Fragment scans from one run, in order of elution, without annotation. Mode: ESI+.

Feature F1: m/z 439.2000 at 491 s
Ion m/z;intensity
152.165;144
196.950;145
255.232;304
301.169;144
325.036;274
355.363;153
379.255;348
380.267;168
381.246;197
395.183;339
409.402;311
421.446;1000
422.375;509
431.356;161

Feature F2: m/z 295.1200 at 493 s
Ion m/z;intensity
97.047;72
109.060;32
127.002;109
132.951;654
145.001;56
151.098;106
229.044;33
251.224;63
259.235;116
277.153;1000

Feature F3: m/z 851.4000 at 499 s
Ion m/z;intensity
437.235;1000
579.502;40
608.591;31
717.449;132
763.714;76
791.241;44
815.359;52
824.500;36
833.228;128
833.954;63
845.093;99

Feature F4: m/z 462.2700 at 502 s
Ion m/z;intensity
119.085;1000
120.089;629
121.092;121
129.055;32
135.080;287
136.084;190
137.086;39
147.065;38
282.141;43
283.143;45
417.217;101

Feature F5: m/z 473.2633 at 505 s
Ion m/z;intensity
139.000;54
155.008;80
302.193;112
371.418;414
372.306;1000
373.341;102
399.373;57
413.187;140
415.320;104
416.367;113
417.300;51
425.336;530
446.269;53
455.188;88

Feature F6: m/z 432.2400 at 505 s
Ion m/z;intensity
98.984;101
123.117;306
124.120;144
159.065;82
202.165;38
216.123;1000
217.126;870
218.128;755
286.854;41
413.496;42

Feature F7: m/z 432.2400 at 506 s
Ion m/z;intensity
216.082;210
217.099;224
218.199;202
387.314;33
415.221;1000

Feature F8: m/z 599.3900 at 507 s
Ion m/z;intensity
159.036;44
166.112;33
184.125;85
216.027;1000
242.151;59
298.135;562
302.173;365
385.285;605
416.233;497
424.433;66
467.374;928
538.506;79
581.497;39

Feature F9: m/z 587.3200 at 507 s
Ion m/z;intensity
115.039;32
123.117;268
125.096;100
159.065;61
176.091;44
202.107;128
216.123;1000
242.138;47
326.196;129
333.166;42
373.196;582
587.316;158

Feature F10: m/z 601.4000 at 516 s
Ion m/z;intensity
216.148;212
217.052;312
218.082;195
298.302;298
299.246;656
300.272;539
385.372;215
386.388;679
387.301;1000
418.321;370
468.532;299
469.504;554
557.127;168
583.342;245

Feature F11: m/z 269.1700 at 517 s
Ion m/z;intensity
135.091;75
137.043;64
153.044;51
155.042;112
193.119;87
195.078;1000
209.227;37
213.157;56
219.193;30
223.179;72
237.129;441
241.091;107
251.214;552

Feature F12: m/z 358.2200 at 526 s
Ion m/z;intensity
123.084;104
143.184;34
144.025;1000
191.146;124
216.153;76
226.220;75
256.238;47
272.274;31
340.241;53

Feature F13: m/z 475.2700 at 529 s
Ion m/z;intensity
134.035;44
303.182;48
339.301;45
341.214;78
363.306;175
376.859;45
397.226;42
415.308;335
416.347;1000
417.753;64
419.268;965
431.018;53
439.341;84
457.291;210

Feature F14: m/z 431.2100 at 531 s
Ion m/z;intensity
216.137;93
279.101;187
297.182;796
312.729;211
318.999;339
320.989;569
343.070;89
371.131;119
375.188;1000
377.360;90
395.293;378
409.960;97
413.345;549
414.283;104

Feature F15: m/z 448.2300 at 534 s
Ion m/z;intensity
270.338;113
307.287;124
343.145;98
388.244;226
391.261;180
392.239;1000
394.443;98
415.505;91
416.670;348
417.333;583
429.758;83
431.409;277
432.315;149
440.386;146

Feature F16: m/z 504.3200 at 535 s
Ion m/z;intensity
363.357;90
415.365;150
416.371;38
417.310;70
486.519;107
487.348;1000
488.139;37

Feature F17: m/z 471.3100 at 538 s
Ion m/z;intensity
184.123;37
302.228;71
331.189;169
371.258;1000
372.263;43
415.286;45
424.383;145

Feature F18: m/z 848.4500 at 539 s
Ion m/z;intensity
434.281;187
511.624;110
564.269;104
576.771;98
592.852;80
605.775;84
663.631;130
775.450;118
790.541;86
794.700;154
812.866;405
816.516;144
830.528;1000
831.716;110

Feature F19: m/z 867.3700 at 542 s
Ion m/z;intensity
437.281;195
528.618;218
609.293;209
610.643;273
624.570;252
707.474;430
764.152;320
783.259;171
795.799;214
807.516;294
808.946;302
831.660;486
836.845;675
849.712;1000

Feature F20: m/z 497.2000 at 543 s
Ion m/z;intensity
169.034;52
182.154;75
229.055;535
292.266;47
329.119;66
335.932;55
363.129;1000
369.183;93
371.186;233
440.133;70
441.132;441
455.194;119
474.090;48
497.197;949

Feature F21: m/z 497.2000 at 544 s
Ion m/z;intensity
182.182;94
333.241;93
363.188;829
371.275;127
408.233;111
437.257;380
440.316;343
441.282;1000
453.101;84
455.357;372
461.467;104
478.536;136
479.504;180
480.474;287

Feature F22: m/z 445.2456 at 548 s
Ion m/z;intensity
202.848;67
253.245;53
271.267;409
297.233;42
341.094;65
347.078;48
386.274;48
387.120;41
399.429;46
409.353;70
413.323;48
427.358;303
429.119;1000
436.187;53

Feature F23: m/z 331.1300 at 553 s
Ion m/z;intensity
175.048;554
185.145;126
199.241;140
231.131;416
253.063;272
254.901;140
270.269;106
275.143;1000
295.224;142
299.121;146
300.068;110
305.060;117
313.280;389
314.205;203

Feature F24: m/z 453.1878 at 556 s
Ion m/z;intensity
234.297;125
255.265;139
319.271;143
365.422;135
378.923;183
380.838;135
393.248;253
395.328;285
425.477;130
427.050;277
435.343;1000
436.438;552
442.670;136
444.095;401

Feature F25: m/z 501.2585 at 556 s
Ion m/z;intensity
116.107;1000
123.117;161
184.170;105
360.261;180
420.722;37
446.304;48
481.801;41

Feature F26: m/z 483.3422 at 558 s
Ion m/z;intensity
115.999;646
123.092;143
168.083;1000
169.120;97
198.169;106
286.207;334
423.425;118
438.933;92
447.202;60
451.406;104
464.492;62
465.546;152
466.684;70
467.345;71

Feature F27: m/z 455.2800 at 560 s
Ion m/z;intensity
100.075;59
112.075;55
123.117;792
168.138;1000

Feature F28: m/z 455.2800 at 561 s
Ion m/z;intensity
123.077;372
168.099;1000
169.873;37
286.118;559
384.439;45
391.391;43
397.388;37
402.407;190
408.416;38
420.665;65
423.395;38
425.464;128
437.254;354
438.288;65

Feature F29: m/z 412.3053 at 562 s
Ion m/z;intensity
95.066;330
133.035;368
135.103;386
144.973;452
149.157;264
191.139;719
215.238;250
216.111;339
278.266;251
335.360;427
353.378;280
380.332;300
394.239;697
395.389;1000

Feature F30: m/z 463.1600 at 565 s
Ion m/z;intensity
275.008;146
351.039;157
407.102;1000
463.164;399

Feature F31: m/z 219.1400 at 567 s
Ion m/z;intensity
123.050;298
133.080;97
135.039;43
155.152;40
161.176;84
177.013;114
177.970;468
187.213;120
201.037;1000

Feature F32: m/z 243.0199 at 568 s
Ion m/z;intensity
98.975;847
111.971;264
123.120;274
130.920;267
155.118;1000
225.164;604

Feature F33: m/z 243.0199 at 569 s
Ion m/z;intensity
133.100;180
159.068;277
168.169;52
173.088;87
182.085;71
183.046;260
185.200;97
197.077;66
199.158;153
200.987;333
201.991;82
219.090;68
225.093;1000
225.999;66

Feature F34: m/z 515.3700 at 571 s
Ion m/z;intensity
116.079;472
200.179;370
214.160;254
226.097;183
318.259;149
381.228;192
414.683;174
415.415;232
440.371;478
455.328;362
483.778;153
497.292;1000
498.374;285
506.049;533

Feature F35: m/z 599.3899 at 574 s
Ion m/z;intensity
158.962;55
166.086;39
184.110;605
202.079;33
216.055;623
298.182;1000
302.216;272
385.342;219
459.342;92
467.410;285
499.407;815

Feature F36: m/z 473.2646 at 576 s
Ion m/z;intensity
123.100;177
193.118;205
353.219;173
357.132;276
373.386;223
413.248;256
415.491;203
417.260;284
426.795;335
430.027;192
446.929;335
455.490;1000
456.450;279
464.393;472

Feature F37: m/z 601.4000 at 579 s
Ion m/z;intensity
184.136;484
185.122;337
216.113;539
217.085;374
218.164;215
298.208;496
299.232;640
300.230;593
303.317;168
386.335;169
387.283;196
469.519;308
500.398;215
501.505;1000

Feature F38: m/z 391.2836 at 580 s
Ion m/z;intensity
71.090;111
113.114;251
148.942;1000
167.008;170
198.210;35
261.157;193
279.186;882
345.220;32
347.047;34
355.360;82
373.303;75
374.168;54
382.780;57

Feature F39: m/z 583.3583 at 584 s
Ion m/z;intensity
168.126;442
216.077;813
286.191;75
298.301;38
369.269;1000
382.864;73
433.164;37
451.410;201
496.339;41
565.379;47

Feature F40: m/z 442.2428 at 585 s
Ion m/z;intensity
123.130;42
158.839;36
188.232;38
216.083;704
228.073;1000
242.162;46
298.265;56
310.315;46
379.447;33
412.995;57
424.423;109
425.323;67
433.700;108
434.505;56

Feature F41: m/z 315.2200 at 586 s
Ion m/z;intensity
83.076;567
85.119;204
155.129;241
185.196;178
187.155;485
227.186;279
255.118;365
257.189;206
269.284;278
273.241;308
283.221;183
297.229;1000
298.079;135
306.351;138

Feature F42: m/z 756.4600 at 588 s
Ion m/z;intensity
184.102;123
202.097;137
302.263;164
326.302;85
373.230;744
374.203;65
385.279;1000
455.304;846
467.451;155
573.369;361
585.452;70
656.499;470
709.571;196
738.572;230

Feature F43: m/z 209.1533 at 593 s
Ion m/z;intensity
95.084;185
107.095;35
135.093;115
137.105;141
139.036;149
147.099;49
149.178;257
151.105;57
155.165;93
165.091;158
167.151;359
168.089;150
176.928;76
191.131;1000

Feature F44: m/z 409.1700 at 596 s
Ion m/z;intensity
169.103;118
247.172;101
248.274;125
279.921;104
299.374;100
349.324;221
366.725;103
373.203;218
377.254;168
377.880;122
385.791;160
391.291;1000
392.480;154
399.982;220

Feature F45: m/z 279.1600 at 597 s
Ion m/z;intensity
123.009;115
129.099;59
133.084;62
135.108;106
149.137;336
151.141;70
167.156;122
181.121;59
197.212;132
205.116;1000
219.223;119
223.158;188
251.139;102
261.195;752

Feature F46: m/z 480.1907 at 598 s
Ion m/z;intensity
260.988;69
311.312;68
372.330;56
383.750;88
420.366;92
421.199;125
422.355;61
424.222;64
435.445;57
448.383;71
458.179;138
461.491;78
463.327;1000
471.681;60

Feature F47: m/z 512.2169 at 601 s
Ion m/z;intensity
361.329;103
420.205;62
423.510;53
462.079;54
468.283;146
477.494;44
480.305;149
493.369;98
494.433;258
495.402;1000
496.046;84
499.726;99
503.206;186
503.989;52

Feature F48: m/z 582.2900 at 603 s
Ion m/z;intensity
202.021;142
203.231;106
295.059;90
298.208;149
409.310;92
421.442;106
441.393;154
482.520;158
495.287;1000
522.125;120
524.338;93
547.125;146
564.524;709
565.502;189

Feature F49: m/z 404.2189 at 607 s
Ion m/z;intensity
151.052;233
286.179;117
344.373;126
348.169;125
361.728;192
366.691;120
368.417;166
381.092;605
382.082;250
386.397;1000
387.281;283
388.082;165
394.749;139
396.401;114

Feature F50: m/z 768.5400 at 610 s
Ion m/z;intensity
184.113;213
202.143;52
302.318;35
385.332;398
386.345;37
467.431;1000
468.453;88
485.499;33
585.487;353
586.574;40
668.613;261
669.563;56
707.503;45
750.625;81

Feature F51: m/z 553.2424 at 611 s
Ion m/z;intensity
179.200;205
222.259;138
240.273;131
419.192;234
421.426;152
468.333;155
493.238;465
495.363;1000
509.250;203
510.529;144
527.125;351
530.813;177
535.591;976
536.504;458

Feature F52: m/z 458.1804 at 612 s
Ion m/z;intensity
119.081;55
369.204;195
387.318;86
412.892;33
440.238;193
441.267;1000

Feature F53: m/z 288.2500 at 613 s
Ion m/z;intensity
106.086;1000
184.018;61
227.200;355
270.242;65
288.253;541

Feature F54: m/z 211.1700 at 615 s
Ion m/z;intensity
109.077;108
119.117;74
125.130;65
135.126;87
137.082;101
151.136;289
155.156;75
161.203;330
165.112;161
169.106;84
175.214;61
179.032;423
183.148;70
193.211;1000

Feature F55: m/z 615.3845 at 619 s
Ion m/z;intensity
158.908;92
200.153;200
216.050;1000
256.321;47
298.214;116
314.279;49
371.323;69
401.359;933
402.337;60
483.247;53
515.526;72
534.784;43
572.477;111
598.500;42

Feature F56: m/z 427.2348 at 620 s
Ion m/z;intensity
111.096;56
129.034;147
140.107;63
141.136;58
216.080;65
269.184;1000
287.243;348
298.276;95
315.306;197
320.182;68
367.209;183
401.066;67
409.419;419
410.413;142

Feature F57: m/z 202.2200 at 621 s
Ion m/z;intensity
101.064;51
142.038;1000
143.049;108
159.903;241
184.176;57

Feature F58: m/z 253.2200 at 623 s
Ion m/z;intensity
121.101;38
151.108;55
179.170;37
183.131;195
193.218;89
195.108;44
197.130;156
207.133;167
211.171;113
212.014;37
217.276;250
221.195;38
235.192;1000
236.171;57

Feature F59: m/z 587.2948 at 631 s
Ion m/z;intensity
216.094;226
320.785;185
360.289;139
405.401;164
427.340;146
486.853;199
525.486;121
527.479;214
531.331;140
557.870;216
565.951;135
569.404;558
570.549;166
578.746;1000

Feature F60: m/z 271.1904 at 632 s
Ion m/z;intensity
98.086;137
121.132;125
155.187;148
159.037;134
167.133;471
187.239;126
211.074;495
213.234;213
215.267;211
225.157;137
229.154;147
235.226;149
243.279;216
253.281;1000

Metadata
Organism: Papio anubis
Mass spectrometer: LTQ Orbitrap Velos (Thermo Scientific)
Sample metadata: material: fetal cardiac tissue
Data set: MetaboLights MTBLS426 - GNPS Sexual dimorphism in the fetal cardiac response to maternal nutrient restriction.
